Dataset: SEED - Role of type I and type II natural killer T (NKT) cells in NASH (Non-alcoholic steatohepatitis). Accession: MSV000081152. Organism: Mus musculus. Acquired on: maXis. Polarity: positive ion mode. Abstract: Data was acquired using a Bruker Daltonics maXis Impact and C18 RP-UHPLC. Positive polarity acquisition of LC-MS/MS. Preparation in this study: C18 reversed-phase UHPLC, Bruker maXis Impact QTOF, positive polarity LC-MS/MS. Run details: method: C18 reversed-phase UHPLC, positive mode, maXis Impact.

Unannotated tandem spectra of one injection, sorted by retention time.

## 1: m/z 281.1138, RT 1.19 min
[
70.067; 0.058,
103.055; 0.091,
120.081; 1.000,
121.082; 0.056,
133.031; 0.061,
135.031; 0.046,
136.077; 0.129,
152.057; 0.132,
165.054; 0.065,
168.063; 0.044
]

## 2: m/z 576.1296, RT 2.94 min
[
210.043; 0.303,
228.054; 0.226,
236.023; 0.427,
254.034; 1.000,
272.044; 0.304,
327.102; 0.167,
345.111; 0.248,
397.071; 0.390,
415.081; 0.828,
416.084; 0.186
]

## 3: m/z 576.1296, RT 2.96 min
[
86.098; 0.204,
210.045; 0.299,
228.055; 0.216,
236.023; 0.361,
254.033; 1.000,
272.043; 0.276,
345.111; 0.199,
397.071; 0.275,
415.083; 0.734,
416.084; 0.197
]

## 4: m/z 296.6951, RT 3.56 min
[
84.082; 0.095,
86.099; 0.312,
110.072; 0.560,
134.098; 0.299,
156.077; 1.000,
192.103; 0.132,
204.089; 0.095,
222.101; 0.097,
235.118; 0.168,
253.129; 0.123
]

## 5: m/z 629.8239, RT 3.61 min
[
86.098; 0.203,
199.071; 0.121,
216.098; 0.156,
226.082; 0.340,
244.093; 1.000,
294.146; 0.117,
311.172; 0.163,
339.167; 0.120,
357.177; 0.222,
561.276; 0.271
]

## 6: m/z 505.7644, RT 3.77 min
[
86.098; 0.101,
120.081; 1.000,
121.085; 0.096,
199.107; 0.101,
215.139; 0.118,
227.103; 0.084,
267.150; 0.176,
276.154; 0.079,
277.119; 0.097,
373.208; 0.282
]

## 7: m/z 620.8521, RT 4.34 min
[
120.081; 0.220,
233.165; 0.228,
393.972; 0.219,
413.977; 0.157,
415.972; 0.164,
455.988; 0.199,
475.994; 0.235,
477.989; 0.397,
540.007; 1.000,
558.017; 0.383
]

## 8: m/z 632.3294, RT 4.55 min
[
86.097; 0.028,
120.081; 0.049,
395.256; 0.034,
502.257; 0.033,
520.269; 0.065,
536.236; 1.000,
537.239; 0.254,
538.237; 0.085,
554.244; 0.121,
555.242; 0.026
]

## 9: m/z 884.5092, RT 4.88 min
[
86.098; 0.661,
120.082; 0.419,
231.170; 0.843,
233.166; 0.940,
261.161; 1.000,
703.379; 0.806,
703.881; 0.731,
712.382; 0.697,
712.887; 0.504,
818.461; 0.382
]

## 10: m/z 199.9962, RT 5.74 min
[
140.960; 0.082,
150.957; 0.082,
158.970; 0.464,
168.967; 0.072,
174.975; 0.251,
176.981; 1.000,
194.991; 0.238
]

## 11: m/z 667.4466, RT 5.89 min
[
231.090; 0.036,
335.190; 0.082,
353.200; 1.000,
354.203; 0.214,
355.204; 0.029,
371.211; 0.920,
372.214; 0.195,
373.215; 0.029
]

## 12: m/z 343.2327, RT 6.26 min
[
95.089; 0.373,
109.099; 0.269,
229.076; 0.194,
257.110; 0.187,
302.221; 0.354,
311.227; 0.243,
325.221; 0.661,
325.722; 0.248,
335.192; 1.000,
336.193; 0.202
]
